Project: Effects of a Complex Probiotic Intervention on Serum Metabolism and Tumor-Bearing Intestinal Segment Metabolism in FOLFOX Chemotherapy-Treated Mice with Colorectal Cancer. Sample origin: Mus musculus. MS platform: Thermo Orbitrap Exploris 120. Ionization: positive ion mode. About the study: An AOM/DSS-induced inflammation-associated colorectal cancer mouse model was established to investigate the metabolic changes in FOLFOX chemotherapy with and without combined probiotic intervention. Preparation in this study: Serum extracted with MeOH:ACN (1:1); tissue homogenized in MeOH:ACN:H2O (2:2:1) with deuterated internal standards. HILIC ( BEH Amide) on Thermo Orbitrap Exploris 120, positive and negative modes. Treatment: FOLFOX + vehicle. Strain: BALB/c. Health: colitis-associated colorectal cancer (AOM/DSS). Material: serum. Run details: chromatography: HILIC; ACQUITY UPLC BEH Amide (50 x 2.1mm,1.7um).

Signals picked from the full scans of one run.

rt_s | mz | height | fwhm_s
135 | 538.388 | 2.0e5 | 3
135 | 272.186 | 1.4e5 | 6
135 | 114.128 | 1.2e5 | 4
135 | 557.012 | 1.1e5 | 5
135 | 430.317 | 1.1e5 | 4
135 | 527.662 | 9.0e4 | 5
136 | 220.137 | 2.7e6 | 3
136 | 266.075 | 1.9e6 | 4
136 | 282.049 | 1.9e6 | 4
136 | 203.110 | 8.5e5 | 3
136 | 194.037 | 8.3e5 | 3
136 | 97.040 | 6.1e5 | 23
136 | 70.029 | 6.1e5 | 29
136 | 316.194 | 4.2e5 | 3
136 | 102.066 | 3.3e5 | 15
136 | 211.063 | 3.2e5 | 3
136 | 552.330 | 3.0e5 | 4
136 | 267.059 | 2.7e5 | 4
136 | 509.161 | 2.6e5 | 3
136 | 196.034 | 2.5e5 | 2
136 | 172.097 | 2.3e5 | 4
136 | 206.118 | 1.2e5 | 4
136 | 283.033 | 1.0e5 | 4
136 | 357.153 | 1.0e5 | 4
136 | 174.112 | 9.4e4 | 3
136 | 432.333 | 8.7e4 | 4
136 | 245.077 | 8.6e4 | 3
136 | 571.688 | 8.5e4 | 7
136 | 181.109 | 7.6e4 | 29
137 | 402.286 | 2.0e6 | 3
137 | 144.066 | 8.9e5 | 7
137 | 474.226 | 8.3e5 | 3
137 | 400.270 | 7.3e5 | 3
137 | 152.071 | 2.9e5 | 4
137 | 87.055 | 2.6e5 | 33
137 | 274.144 | 1.5e5 | 3
137 | 332.244 | 2.2e6 | 3
137 | 150.077 | 3.3e5 | 4
138 | 498.356 | 6.8e5 | 4
138 | 175.063 | 2.9e5 | 3
138 | 328.212 | 1.3e5 | 4
138 | 118.123 | 8.1e4 | 5
138 | 301.105 | 7.0e4 | 3
139 | 359.229 | 4.7e5 | 4
139 | 294.170 | 3.2e5 | 3
139 | 285.131 | 2.6e5 | 4
139 | 236.165 | 2.4e5 | 5
139 | 295.108 | 1.0e5 | 5
140 | 258.109 | 3.3e5 | 4
140 | 87.092 | 3.2e5 | 10
140 | 398.254 | 2.1e5 | 4
140 | 845.674 | 1.7e5 | 3
140 | 478.198 | 1.6e5 | 13
140 | 120.056 | 1.1e5 | 29
140 | 216.077 | 1.0e5 | 12
140 | 177.102 | 2.0e6 | 3
140 | 250.038 | 7.4e5 | 4
140 | 292.949 | 5.8e5 | 5
140 | 129.102 | 5.0e5 | 4
140 | 276.975 | 4.8e5 | 5
140 | 254.993 | 3.8e5 | 4
140 | 169.061 | 3.7e5 | 33
140 | 308.923 | 2.2e5 | 5
140 | 108.048 | 1.3e5 | 4
140 | 119.064 | 1.2e5 | 11
140 | 164.082 | 9.1e4 | 31
140 | 314.931 | 8.5e4 | 4
140 | 270.967 | 7.9e4 | 3
140 | 203.093 | 7.5e4 | 19
141 | 139.098 | 1.0e5 | 5
141 | 88.087 | 9.5e4 | 5
141 | 148.039 | 9.3e4 | 30
142 | 130.098 | 1.3e6 | 3
142 | 448.210 | 4.4e5 | 3
142 | 258.170 | 3.6e5 | 7
142 | 316.212 | 3.2e5 | 8
142 | 112.087 | 2.6e5 | 14
142 | 688.347 | 2.3e5 | 3
142 | 402.285 | 2.1e5 | 4
142 | 263.139 | 1.7e5 | 5
142 | 365.135 | 1.6e5 | 2
142 | 176.082 | 1.5e5 | 6
142 | 376.143 | 1.4e5 | 4
142 | 817.643 | 1.4e5 | 3
142 | 232.118 | 1.0e5 | 17
142 | 412.267 | 7.5e4 | 5
142 | 414.232 | 7.3e4 | 3
142 | 156.102 | 7.0e4 | 4
142 | 537.120 | 6.9e4 | 8
143 | 244.079 | 9.1e5 | 8
143 | 260.053 | 4.5e5 | 8
143 | 664.347 | 1.5e5 | 2
143 | 248.103 | 1.5e5 | 7
143 | 290.179 | 5.5e5 | 3
143 | 332.244 | 1.7e5 | 2
143 | 158.154 | 1.7e5 | 23
143 | 254.100 | 1.2e5 | 5
143 | 644.377 | 1.1e5 | 5
143 | 182.027 | 1.1e5 | 3
143 | 186.076 | 8.7e4 | 9
143 | 270.113 | 8.5e4 | 3
144 | 188.092 | 4.9e5 | 4
144 | 210.074 | 3.9e5 | 4
144 | 204.086 | 2.9e5 | 8
144 | 176.147 | 2.2e5 | 4
144 | 154.061 | 2.0e5 | 4
144 | 104.992 | 1.2e5 | 18
144 | 222.097 | 9.8e4 | 10
144 | 404.302 | 9.7e4 | 6
144 | 226.048 | 7.9e4 | 3
145 | 175.087 | 2.2e6 | 5
145 | 192.113 | 1.8e6 | 5
145 | 172.063 | 1.0e6 | 4
145 | 388.216 | 4.0e5 | 4
145 | 191.095 | 3.2e5 | 5
145 | 155.060 | 2.4e5 | 5
145 | 330.228 | 2.3e5 | 5
145 | 245.100 | 1.7e5 | 4
145 | 146.060 | 1.3e5 | 7
145 | 174.068 | 1.2e5 | 6
145 | 640.346 | 1.2e5 | 4
145 | 85.029 | 1.0e5 | 4
145 | 214.107 | 1.0e5 | 6
145 | 268.152 | 8.9e4 | 4
145 | 156.068 | 8.8e4 | 4
145 | 500.180 | 8.5e4 | 12
145 | 223.118 | 7.0e4 | 4
146 | 374.254 | 1.7e6 | 3
146 | 326.146 | 2.5e5 | 3
146 | 184.073 | 2.2e5 | 11
146 | 229.155 | 1.9e5 | 12
146 | 151.087 | 1.7e5 | 15
146 | 263.176 | 1.7e5 | 12
146 | 345.135 | 1.7e5 | 5
146 | 224.113 | 1.3e5 | 4
146 | 495.297 | 1.1e5 | 4
146 | 187.097 | 8.5e4 | 7
146 | 583.256 | 7.7e4 | 8
146 | 319.166 | 9.7e5 | 3
146 | 110.071 | 6.2e5 | 31
146 | 263.103 | 4.9e5 | 3
146 | 146.118 | 4.0e5 | 4
146 | 288.253 | 2.9e5 | 4
146 | 238.094 | 2.7e5 | 4
146 | 285.085 | 2.2e5 | 4
146 | 259.069 | 1.3e5 | 8
146 | 276.050 | 1.3e5 | 4
146 | 144.113 | 1.3e5 | 15
146 | 160.097 | 1.3e5 | 4
146 | 260.075 | 9.2e4 | 4
146 | 155.129 | 8.9e4 | 28
146 | 408.182 | 7.7e4 | 4
146 | 185.092 | 7.5e4 | 5
146 | 94.065 | 7.1e4 | 4
147 | 361.274 | 2.4e6 | 3
147 | 621.304 | 2.2e6 | 3
147 | 70.065 | 1.2e6 | 33
147 | 603.294 | 1.0e6 | 3
147 | 638.331 | 9.2e5 | 3
147 | 83.060 | 8.9e5 | 33
147 | 347.151 | 7.8e5 | 3
147 | 643.287 | 5.8e5 | 3
147 | 386.200 | 4.8e5 | 4
147 | 199.108 | 9.1e4 | 29
147 | 444.296 | 8.0e4 | 4
148 | 304.212 | 2.5e6 | 3
148 | 90.091 | 1.7e6 | 5
148 | 266.139 | 6.5e5 | 3
148 | 204.123 | 3.9e5 | 3
148 | 539.250 | 2.9e5 | 3
148 | 72.081 | 2.9e5 | 33
148 | 144.102 | 1.5e5 | 7
148 | 153.063 | 1.5e5 | 28
148 | 280.103 | 1.5e5 | 18
148 | 152.079 | 1.5e5 | 14
148 | 170.129 | 1.4e5 | 8
148 | 226.105 | 1.3e5 | 3
148 | 82.053 | 1.1e5 | 29
148 | 118.123 | 1.1e5 | 4
148 | 162.055 | 8.6e4 | 6
149 | 372.239 | 3.6e5 | 4
149 | 191.082 | 1.7e5 | 28
149 | 326.218 | 1.1e5 | 3
149 | 111.060 | 8.1e4 | 22
149 | 337.274 | 4.6e5 | 2
149 | 120.102 | 9.5e4 | 7
149 | 322.960 | 8.9e4 | 5
149 | 311.208 | 7.1e4 | 11
150 | 300.181 | 5.5e5 | 4
150 | 570.283 | 9.7e4 | 8
150 | 493.282 | 8.1e4 | 5
150 | 111.051 | 7.9e4 | 4
151 | 132.102 | 2.5e6 | 4
151 | 282.191 | 1.9e5 | 5
151 | 546.284 | 1.8e5 | 3
151 | 376.092 | 1.4e5 | 4
151 | 187.048 | 1.3e5 | 13
151 | 386.239 | 1.2e5 | 3
151 | 166.061 | 1.2e5 | 7
151 | 362.201 | 1.1e5 | 2
151 | 384.184 | 1.0e5 | 3
151 | 105.066 | 8.9e4 | 19
151 | 182.093 | 8.8e4 | 4
151 | 103.087 | 7.4e4 | 26
152 | 643.287 | 2.6e6 | 3
152 | 191.085 | 1.7e6 | 3
152 | 227.086 | 1.4e6 | 4
152 | 243.060 | 1.2e6 | 4
152 | 361.274 | 1.2e6 | 3
152 | 113.071 | 7.2e5 | 33
152 | 129.066 | 5.2e5 | 33
152 | 645.301 | 3.1e5 | 3
152 | 130.050 | 1.4e5 | 5
152 | 139.061 | 1.2e5 | 23
152 | 142.086 | 1.2e5 | 24
152 | 168.077 | 9.4e4 | 8
152 | 315.134 | 9.0e4 | 2
152 | 280.163 | 8.6e4 | 31
152 | 71.069 | 8.2e4 | 31
152 | 124.051 | 7.1e4 | 16
152 | 583.325 | 3.0e6 | 3
152 | 601.336 | 1.6e6 | 3
152 | 244.154 | 7.2e5 | 4
152 | 360.184 | 6.9e5 | 3
152 | 122.081 | 3.7e5 | 34
152 | 165.066 | 3.6e5 | 33
152 | 256.097 | 3.6e5 | 3
152 | 89.071 | 3.2e5 | 10
152 | 98.071 | 2.8e5 | 12
152 | 246.134 | 2.1e5 | 16
152 | 136.062 | 1.9e5 | 31
152 | 144.982 | 1.9e5 | 22
152 | 127.050 | 1.8e5 | 4
152 | 382.166 | 1.4e5 | 3
152 | 282.145 | 9.9e4 | 3
152 | 141.139 | 9.6e4 | 30
152 | 225.207 | 8.0e4 | 26
152 | 106.086 | 7.6e4 | 16
152 | 241.105 | 7.2e4 | 7
153 | 74.071 | 1.8e6 | 4
153 | 238.165 | 8.7e5 | 4
153 | 127.098 | 7.5e5 | 16
153 | 217.097 | 5.3e5 | 4
153 | 129.102 | 2.5e5 | 10
153 | 146.980 | 9.0e4 | 15
153 | 198.124 | 7.6e4 | 29
154 | 579.293 | 2.2e6 | 3
154 | 158.118 | 1.9e6 | 3
154 | 220.108 | 1.3e6 | 6
154 | 597.304 | 1.3e6 | 3
154 | 194.139 | 9.9e5 | 3
154 | 192.102 | 9.8e5 | 3
154 | 89.035 | 9.7e5 | 7
154 | 322.055 | 8.7e5 | 3
154 | 619.286 | 5.6e5 | 3
154 | 114.055 | 3.9e5 | 3
154 | 244.079 | 3.7e5 | 3
154 | 107.049 | 3.6e5 | 34
154 | 260.053 | 3.5e5 | 3
154 | 172.097 | 3.4e5 | 3
154 | 306.081 | 3.0e5 | 3
154 | 218.092 | 2.5e5 | 33
154 | 562.324 | 2.4e5 | 3
154 | 102.091 | 2.4e5 | 35
154 | 112.062 | 2.1e5 | 5
154 | 231.091 | 1.9e5 | 4
154 | 364.066 | 1.6e5 | 3
154 | 193.097 | 1.5e5 | 8
154 | 205.061 | 1.4e5 | 7
154 | 284.099 | 1.3e5 | 3
154 | 200.128 | 1.3e5 | 3
154 | 302.085 | 1.1e5 | 6
154 | 121.065 | 8.1e4 | 6
154 | 402.098 | 7.9e4 | 4
155 | 345.087 | 3.0e6 | 3
155 | 175.119 | 1.5e6 | 3
155 | 369.112 | 9.3e5 | 3
155 | 103.054 | 8.8e5 | 3
155 | 191.081 | 8.1e5 | 3
155 | 264.054 | 5.8e5 | 3
155 | 149.060 | 5.1e5 | 3
155 | 210.050 | 4.4e5 | 3
155 | 131.049 | 4.2e5 | 3
155 | 203.082 | 4.0e5 | 6
155 | 391.094 | 3.1e5 | 3
155 | 302.064 | 3.1e5 | 3
155 | 245.060 | 3.1e5 | 3
155 | 147.113 | 3.0e5 | 3
155 | 85.029 | 2.9e5 | 2
155 | 237.098 | 2.6e5 | 6
155 | 518.214 | 2.6e5 | 2
155 | 318.059 | 2.5e5 | 3
155 | 248.077 | 2.3e5 | 3
155 | 156.077 | 2.2e5 | 3
155 | 375.099 | 2.1e5 | 3
155 | 126.991 | 2.1e5 | 3
155 | 167.083 | 1.9e5 | 2
155 | 282.027 | 1.9e5 | 3
155 | 286.036 | 1.8e5 | 3
155 | 256.118 | 1.7e5 | 3
155 | 111.016 | 1.7e5 | 3
155 | 176.071 | 1.7e5 | 6
155 | 118.065 | 1.7e5 | 3
155 | 85.027 | 1.5e5 | 2
155 | 226.024 | 1.4e5 | 3
155 | 307.044 | 1.4e5 | 3
155 | 359.125 | 1.4e5 | 5
155 | 358.208 | 1.3e5 | 3
155 | 337.143 | 1.2e5 | 3
155 | 91.054 | 1.2e5 | 3
155 | 289.011 | 1.2e5 | 3
155 | 233.063 | 1.1e5 | 3
155 | 286.090 | 1.1e5 | 3
155 | 77.039 | 7.9e4 | 5
155 | 267.097 | 7.6e4 | 3
155 | 363.090 | 7.5e4 | 3
155 | 213.064 | 7.1e4 | 3
155 | 148.114 | 4.1e5 | 10
155 | 171.113 | 2.4e5 | 4
155 | 104.116 | 2.1e5 | 7
155 | 104.096 | 1.9e5 | 8
156 | 270.202 | 2.5e6 | 3
156 | 104.101 | 1.4e6 | 4
156 | 104.101 | 5.9e5 | 3
156 | 261.217 | 3.5e5 | 3
156 | 147.117 | 1.3e5 | 10
156 | 484.229 | 1.1e5 | 3
156 | 357.110 | 9.5e4 | 7
156 | 113.163 | 8.1e4 | 5
157 | 243.183 | 2.1e6 | 3
157 | 245.180 | 6.4e5 | 3
157 | 335.128 | 5.7e5 | 3
157 | 146.060 | 3.7e5 | 3
157 | 170.060 | 3.2e5 | 3
157 | 248.043 | 2.2e5 | 10
157 | 249.061 | 2.1e5 | 3
157 | 374.139 | 2.0e5 | 3
157 | 408.123 | 1.6e5 | 3
157 | 160.097 | 1.3e5 | 3
157 | 232.103 | 1.0e5 | 3
157 | 226.091 | 9.4e4 | 6
157 | 446.260 | 9.3e4 | 3
157 | 233.089 | 7.7e4 | 6
157 | 144.081 | 7.6e4 | 7
157 | 505.234 | 7.5e4 | 3
157 | 198.974 | 4.8e5 | 3
157 | 342.170 | 4.5e5 | 3
157 | 207.207 | 4.4e5 | 4
157 | 235.202 | 2.7e5 | 3
157 | 345.188 | 2.5e5 | 3
157 | 100.076 | 1.6e5 | 16
157 | 271.096 | 1.6e5 | 10
157 | 214.948 | 1.5e5 | 3
157 | 319.154 | 1.3e5 | 3
157 | 229.086 | 1.2e5 | 4
157 | 248.081 | 1.2e5 | 3
157 | 324.052 | 1.0e5 | 3
157 | 250.038 | 9.6e4 | 5
158 | 155.010 | 3.4e5 | 3
158 | 458.348 | 2.1e5 | 2
158 | 611.185 | 8.8e4 | 29
158 | 174.160 | 8.3e4 | 5
159 | 222.183 | 4.4e5 | 3
159 | 242.100 | 4.2e5 | 4
159 | 202.107 | 3.7e5 | 3
159 | 167.048 | 3.6e5 | 4
159 | 184.097 | 1.5e5 | 3
159 | 1056.298 | 8.5e4 | 3
159 | 321.112 | 7.8e4 | 3
159 | 483.250 | 7.5e4 | 6
159 | 220.118 | 3.2e6 | 3
159 | 244.221 | 1.4e6 | 3
159 | 230.242 | 1.3e6 | 3
159 | 247.201 | 1.3e6 | 3
159 | 261.181 | 1.1e6 | 3
159 | 216.054 | 1.0e6 | 3
159 | 209.092 | 4.3e5 | 5
159 | 200.077 | 2.7e5 | 3
159 | 236.162 | 2.3e5 | 3
159 | 282.178 | 1.3e5 | 3
159 | 234.027 | 1.2e5 | 3
159 | 331.203 | 9.0e4 | 3
159 | 264.081 | 8.6e4 | 3
160 | 144.102 | 2.4e6 | 4
160 | 266.203 | 7.4e5 | 3
160 | 338.150 | 3.6e5 | 3
160 | 283.162 | 3.1e5 | 3
160 | 104.093 | 2.1e5 | 7
160 | 104.119 | 2.0e5 | 4
160 | 202.155 | 1.6e5 | 4
160 | 149.125 | 1.5e5 | 3
160 | 459.251 | 1.4e5 | 10
160 | 192.065 | 1.3e5 | 5
160 | 294.213 | 1.1e5 | 2
160 | 165.098 | 9.6e4 | 3
161 | 247.176 | 4.7e5 | 4
161 | 234.127 | 1.5e5 | 3
161 | 191.150 | 1.1e5 | 5
161 | 307.122 | 1.1e5 | 4
161 | 686.202 | 8.4e4 | 44
